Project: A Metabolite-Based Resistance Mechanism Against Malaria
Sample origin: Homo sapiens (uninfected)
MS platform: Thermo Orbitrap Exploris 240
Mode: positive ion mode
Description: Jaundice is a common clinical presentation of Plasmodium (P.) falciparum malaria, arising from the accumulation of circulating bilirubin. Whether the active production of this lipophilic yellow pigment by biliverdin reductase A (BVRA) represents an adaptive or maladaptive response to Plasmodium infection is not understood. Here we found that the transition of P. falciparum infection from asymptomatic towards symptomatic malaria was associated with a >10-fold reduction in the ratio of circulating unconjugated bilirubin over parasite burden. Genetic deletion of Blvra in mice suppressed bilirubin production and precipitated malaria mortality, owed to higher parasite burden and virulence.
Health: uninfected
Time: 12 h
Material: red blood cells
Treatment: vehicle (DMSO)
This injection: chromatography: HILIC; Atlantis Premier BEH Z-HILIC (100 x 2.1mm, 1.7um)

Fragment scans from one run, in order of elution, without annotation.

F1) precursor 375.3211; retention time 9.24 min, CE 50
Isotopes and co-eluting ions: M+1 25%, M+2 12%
strong (>30%): 200.9860 58.5317 67.0713 321.5841 186.3716 120.4970 137.5149 50.3036

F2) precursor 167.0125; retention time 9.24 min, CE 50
strong (>30%): 84.9595 94.5475 65.4496 56.8964 40.2217

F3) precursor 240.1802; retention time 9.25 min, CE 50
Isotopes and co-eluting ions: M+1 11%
strong (>30%): 148.0858 71.2228

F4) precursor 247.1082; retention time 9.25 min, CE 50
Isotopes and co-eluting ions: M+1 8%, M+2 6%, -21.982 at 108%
strong (>30%): 206.8428

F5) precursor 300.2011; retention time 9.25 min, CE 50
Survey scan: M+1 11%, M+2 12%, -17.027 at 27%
strong (>30%): 89.0598 81.3601 60.9295 170.4768 130.9985 58.6616

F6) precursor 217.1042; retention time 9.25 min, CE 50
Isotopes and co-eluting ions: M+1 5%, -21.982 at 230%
strong (>30%): 217.1042 185.1518 66.9892 137.1125

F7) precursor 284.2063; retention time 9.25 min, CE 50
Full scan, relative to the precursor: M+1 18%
strong (>30%): 107.1263 245.0254 90.1460 72.1655 55.8630 174.9946

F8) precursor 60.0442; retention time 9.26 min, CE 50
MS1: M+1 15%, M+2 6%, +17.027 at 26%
strong (>30%): 60.0443 43.0178
weak (<5%): 42.0337 49.2172

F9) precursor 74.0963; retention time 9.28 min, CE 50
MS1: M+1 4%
strong (>30%): 74.0964
medium (5-30%): 46.0651

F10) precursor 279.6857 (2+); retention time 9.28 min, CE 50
strong (>30%): 279.6860 206.1516
medium (5-30%): 84.0806 183.1490 120.0807 70.0650 306.2179 60.0807
weak (<5%): 138.0924 67.0544 70.6830 214.9124 128.1066 153.6123

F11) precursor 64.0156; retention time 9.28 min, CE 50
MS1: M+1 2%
strong (>30%): 50.9742 46.0091

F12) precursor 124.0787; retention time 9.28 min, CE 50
strong (>30%): 77.0702 59.0596 124.0765
medium (5-30%): 71.0708

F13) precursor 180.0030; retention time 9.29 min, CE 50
strong (>30%): 103.5884 51.7162 158.3780

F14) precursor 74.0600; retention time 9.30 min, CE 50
strong (>30%): 46.0651
medium (5-30%): 74.0600

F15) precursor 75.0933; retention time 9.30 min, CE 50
strong (>30%): 47.0684 46.0649

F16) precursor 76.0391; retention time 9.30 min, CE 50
strong (>30%): 47.9831

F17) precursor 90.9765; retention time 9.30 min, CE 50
strong (>30%): 83.6515 69.1605

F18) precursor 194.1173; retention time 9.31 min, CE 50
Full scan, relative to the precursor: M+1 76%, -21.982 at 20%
strong (>30%): 135.0441 194.1179
medium (5-30%): 58.0649 107.0495 82.0903

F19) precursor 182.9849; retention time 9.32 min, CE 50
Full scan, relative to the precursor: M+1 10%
strong (>30%): 97.9692 62.0125 94.3819 137.4268 108.4049 109.7156

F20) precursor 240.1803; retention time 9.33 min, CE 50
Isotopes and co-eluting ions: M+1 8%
strong (>30%): 101.6755 85.9855 236.6885 160.3336 111.0210

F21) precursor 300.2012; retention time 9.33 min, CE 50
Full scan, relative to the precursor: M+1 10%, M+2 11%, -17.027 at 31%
strong (>30%): 52.9363 254.0682 123.0192 250.0069

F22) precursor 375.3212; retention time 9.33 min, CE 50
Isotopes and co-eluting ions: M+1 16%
strong (>30%): 189.2033 99.6362 76.2258

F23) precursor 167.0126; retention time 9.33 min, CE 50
strong (>30%): 84.9597 119.9656 61.3633

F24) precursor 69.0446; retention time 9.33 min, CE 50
strong (>30%): 69.0447
medium (5-30%): 49.4172

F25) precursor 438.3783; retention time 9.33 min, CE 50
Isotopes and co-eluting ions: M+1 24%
strong (>30%): 89.0602 94.8787 116.0446

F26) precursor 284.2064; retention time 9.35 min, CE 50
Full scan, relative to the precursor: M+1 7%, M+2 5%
strong (>30%): 75.9311 137.9820 62.8966 115.0765

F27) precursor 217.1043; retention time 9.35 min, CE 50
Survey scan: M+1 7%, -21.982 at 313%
strong (>30%): 217.1051 92.5018 60.0808 92.2789 89.3186 58.3062 98.6257

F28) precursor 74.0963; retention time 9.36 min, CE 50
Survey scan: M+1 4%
strong (>30%): 74.0964
medium (5-30%): 46.0651

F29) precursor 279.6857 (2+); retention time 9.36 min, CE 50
strong (>30%): 279.6860 206.1518 120.0808 84.0807
medium (5-30%): 183.1492 306.2181 70.0650 67.0542 240.1707 60.0807 138.0915
weak (<5%): 206.6528 98.0782 128.1070

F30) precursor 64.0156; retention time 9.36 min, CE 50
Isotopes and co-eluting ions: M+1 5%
strong (>30%): 58.2267 49.8133 41.0658 58.7107 41.5077

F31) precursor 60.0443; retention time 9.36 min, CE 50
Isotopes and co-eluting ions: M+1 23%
strong (>30%): 60.0444 43.0178
weak (<5%): 42.0338 44.2296 46.8441 45.6507 52.1073

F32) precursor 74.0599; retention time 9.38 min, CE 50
strong (>30%): 46.0651
medium (5-30%): 74.0600

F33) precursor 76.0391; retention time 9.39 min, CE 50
strong (>30%): 40.2343

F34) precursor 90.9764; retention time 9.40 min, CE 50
strong (>30%): 42.7532 52.7338 71.9796 67.9883

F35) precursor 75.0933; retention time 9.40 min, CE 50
strong (>30%): 47.0683 46.0650 53.9318
medium (5-30%): 63.0679 46.6021

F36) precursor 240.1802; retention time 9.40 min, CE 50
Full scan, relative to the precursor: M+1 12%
strong (>30%): 98.2276 133.7107 108.9099

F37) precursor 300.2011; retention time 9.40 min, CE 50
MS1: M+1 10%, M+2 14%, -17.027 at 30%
strong (>30%): 258.4208 220.8689 201.8316 152.4324

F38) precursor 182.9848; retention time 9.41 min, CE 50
strong (>30%): 113.9636 155.8633 76.7124 86.5313 70.2919 72.3301

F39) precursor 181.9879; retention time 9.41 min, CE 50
strong (>30%): 139.1233
medium (5-30%): 111.0918 98.0961 93.9184

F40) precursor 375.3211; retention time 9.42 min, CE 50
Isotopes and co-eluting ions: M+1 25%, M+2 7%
strong (>30%): 285.7379 75.8769 226.0202 107.0982

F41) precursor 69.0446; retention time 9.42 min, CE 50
strong (>30%): 69.0446
medium (5-30%): 56.7064

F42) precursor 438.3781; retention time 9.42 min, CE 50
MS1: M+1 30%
strong (>30%): 89.0597 57.1637 130.2783 256.4820 134.2170 408.7044 51.8667 52.1160

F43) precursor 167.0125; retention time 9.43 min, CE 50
strong (>30%): 84.9598 48.1649 78.4933 85.5836

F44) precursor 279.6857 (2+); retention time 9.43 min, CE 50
strong (>30%): 279.6860 206.1518 84.0806
medium (5-30%): 120.0807 183.1489 70.0651 306.2174 60.0807 67.0539 138.0909 195.1486 240.1702
weak (<5%): 206.6537 128.1069

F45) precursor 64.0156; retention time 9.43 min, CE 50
strong (>30%): 53.8922 47.5983 44.5214

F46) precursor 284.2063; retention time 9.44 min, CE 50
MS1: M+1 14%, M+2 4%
strong (>30%): 86.5535 177.0887 192.9727

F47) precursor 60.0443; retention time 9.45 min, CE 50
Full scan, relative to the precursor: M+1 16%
strong (>30%): 60.0443 43.0178
weak (<5%): 42.0338 42.3343 40.1065 44.1056

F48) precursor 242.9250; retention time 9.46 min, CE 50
strong (>30%): 72.7155 58.7980 60.1876 87.5891 98.4781 69.8465 72.7102 146.0534 190.2420 220.5961 51.7124

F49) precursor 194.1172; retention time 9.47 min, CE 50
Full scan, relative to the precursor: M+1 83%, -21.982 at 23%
strong (>30%): 135.0441 194.1178
medium (5-30%): 58.0652 107.0496

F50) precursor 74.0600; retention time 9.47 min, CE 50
strong (>30%): 46.0651
medium (5-30%): 74.0602

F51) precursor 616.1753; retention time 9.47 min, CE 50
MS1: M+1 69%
strong (>30%): 616.1793 498.1536 557.1623 497.1425
medium (5-30%): 118.0075

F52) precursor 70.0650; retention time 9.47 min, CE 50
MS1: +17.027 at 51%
strong (>30%): 70.0651
medium (5-30%): 40.7105

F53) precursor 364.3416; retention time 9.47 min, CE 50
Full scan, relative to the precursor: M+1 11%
strong (>30%): 71.7541 113.8888 251.7763 54.9596

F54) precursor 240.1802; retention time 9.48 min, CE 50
strong (>30%): 132.1214 88.0761 85.0847 70.0650 131.1187 89.0791 60.9884

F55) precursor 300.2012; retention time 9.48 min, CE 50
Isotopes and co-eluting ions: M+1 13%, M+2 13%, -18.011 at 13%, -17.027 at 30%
strong (>30%): 215.3053 62.8597 109.0341 53.6489 65.6458

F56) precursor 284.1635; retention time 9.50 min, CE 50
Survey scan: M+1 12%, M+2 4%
strong (>30%): 239.1058 276.8552 95.0523
medium (5-30%): 162.9976

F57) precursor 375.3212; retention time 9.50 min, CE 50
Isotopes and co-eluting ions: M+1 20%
strong (>30%): 203.0110 56.1954 50.2088 69.7385

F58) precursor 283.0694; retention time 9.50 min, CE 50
strong (>30%): 283.0700 239.1059
medium (5-30%): 89.0598 163.9687 74.9705 85.8731

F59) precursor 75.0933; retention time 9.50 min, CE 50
strong (>30%): 47.0684 46.0650
medium (5-30%): 55.6955 49.2118

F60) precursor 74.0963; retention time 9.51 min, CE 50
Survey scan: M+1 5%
strong (>30%): 74.0964
medium (5-30%): 46.0651

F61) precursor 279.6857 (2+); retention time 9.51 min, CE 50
strong (>30%): 279.6861 206.1518
medium (5-30%): 120.0808 84.0807 183.1492 306.2169 70.0650 60.0806 67.0542 138.0914 240.1710
weak (<5%): 128.1070 153.6133 195.1500

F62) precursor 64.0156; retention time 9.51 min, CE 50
strong (>30%): 42.0533

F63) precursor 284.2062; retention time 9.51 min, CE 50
strong (>30%): 239.1069
medium (5-30%): 240.1100 161.0760 131.0511 66.9445

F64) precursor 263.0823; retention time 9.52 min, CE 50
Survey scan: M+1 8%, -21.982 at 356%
strong (>30%): 263.0844 120.9373 126.0496 189.9580

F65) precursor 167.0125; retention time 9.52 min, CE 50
strong (>30%): 84.9598
medium (5-30%): 73.1711 105.8492 127.5928 84.7439 55.2886 46.2761

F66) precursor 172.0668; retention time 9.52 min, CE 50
strong (>30%): 77.0275 67.0544 60.0564 151.1817

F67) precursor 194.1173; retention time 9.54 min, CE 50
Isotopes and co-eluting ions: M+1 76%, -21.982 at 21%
strong (>30%): 135.0439 194.1169
medium (5-30%): 58.0652 107.0494

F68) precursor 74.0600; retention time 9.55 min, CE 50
strong (>30%): 46.0651
medium (5-30%): 74.0600

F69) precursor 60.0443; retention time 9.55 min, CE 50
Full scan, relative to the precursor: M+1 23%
strong (>30%): 60.0443 43.0178
weak (<5%): 42.0337 54.1053 46.5326

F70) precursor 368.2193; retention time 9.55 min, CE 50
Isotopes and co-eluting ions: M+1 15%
strong (>30%): 51.7815 52.1305 153.7616 94.5490

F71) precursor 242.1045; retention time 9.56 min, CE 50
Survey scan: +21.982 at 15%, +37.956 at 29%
strong (>30%): 242.1047
medium (5-30%): 129.0977 132.1219 70.0656 71.0689

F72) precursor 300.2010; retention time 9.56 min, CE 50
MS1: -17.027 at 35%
strong (>30%): 89.1821 180.7447 157.6314 156.0493

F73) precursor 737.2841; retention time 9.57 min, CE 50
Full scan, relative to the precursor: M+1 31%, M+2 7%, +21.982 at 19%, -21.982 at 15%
strong (>30%): 261.0878
weak (<5%): 157.1336

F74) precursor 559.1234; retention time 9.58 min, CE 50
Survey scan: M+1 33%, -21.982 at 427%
strong (>30%): 299.0450 321.0013 318.9998 130.1278

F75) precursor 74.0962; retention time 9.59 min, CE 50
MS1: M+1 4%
strong (>30%): 74.0964
medium (5-30%): 46.0651

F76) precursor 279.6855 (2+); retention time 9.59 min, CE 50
strong (>30%): 279.6859 206.1516
medium (5-30%): 84.0807 120.0805 183.1491 70.0651 306.2167 206.6534 240.1696 195.1491 60.0805
weak (<5%): 128.1063 166.0867 67.0543

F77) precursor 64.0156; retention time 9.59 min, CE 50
strong (>30%): 41.0096 46.3923 45.9836

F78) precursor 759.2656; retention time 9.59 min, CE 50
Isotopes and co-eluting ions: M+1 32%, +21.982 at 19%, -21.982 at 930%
strong (>30%): 283.0697
medium (5-30%): 261.0873
weak (<5%): 283.1103 283.0285

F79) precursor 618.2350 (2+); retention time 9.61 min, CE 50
strong (>30%): 261.0877
medium (5-30%): 908.6595 301.4260 885.1224 332.6476 342.7040 162.8508 490.4429 144.3606 353.7179

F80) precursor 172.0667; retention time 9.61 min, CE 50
strong (>30%): 77.0272 60.0566
medium (5-30%): 107.0647 67.0545 78.0361

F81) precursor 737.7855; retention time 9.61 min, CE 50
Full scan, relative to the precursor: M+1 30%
strong (>30%): 261.0877
medium (5-30%): 262.0904
weak (<5%): 157.1335

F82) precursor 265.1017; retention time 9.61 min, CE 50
strong (>30%): 247.0915
medium (5-30%): 114.0722
weak (<5%): 155.0570 54.0361

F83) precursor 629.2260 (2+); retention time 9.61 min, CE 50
strong (>30%): 283.0689 261.0893 187.3886 226.4269

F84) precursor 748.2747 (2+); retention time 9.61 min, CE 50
strong (>30%): 283.0699 261.0884
medium (5-30%): 1317.6370 771.1266 167.1057

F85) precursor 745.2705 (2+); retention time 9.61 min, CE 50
strong (>30%): 261.0874 277.0615
medium (5-30%): 507.1786 469.2932 600.3547 349.5476 339.9664

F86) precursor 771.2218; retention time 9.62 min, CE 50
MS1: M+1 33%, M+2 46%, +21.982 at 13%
strong (>30%): 295.0253
medium (5-30%): 533.1240 293.0096 336.0521
weak (<5%): 264.9784 234.9680 201.0175

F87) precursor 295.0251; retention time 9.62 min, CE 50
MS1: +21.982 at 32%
strong (>30%): 295.0249
medium (5-30%): 201.0154 293.0092 204.0742

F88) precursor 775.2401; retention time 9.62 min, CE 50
strong (>30%): 299.0435 297.0218 537.1237
medium (5-30%): 277.0557 298.0238 499.3335 413.2675 407.6535

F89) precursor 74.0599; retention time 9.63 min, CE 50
strong (>30%): 46.0651
medium (5-30%): 74.0603

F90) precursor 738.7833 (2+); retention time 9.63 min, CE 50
strong (>30%): 261.0880 262.0909
medium (5-30%): 263.0847
weak (<5%): 157.1339

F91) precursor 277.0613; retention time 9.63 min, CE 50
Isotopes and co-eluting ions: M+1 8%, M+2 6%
strong (>30%): 277.0617
weak (<5%): 261.2665
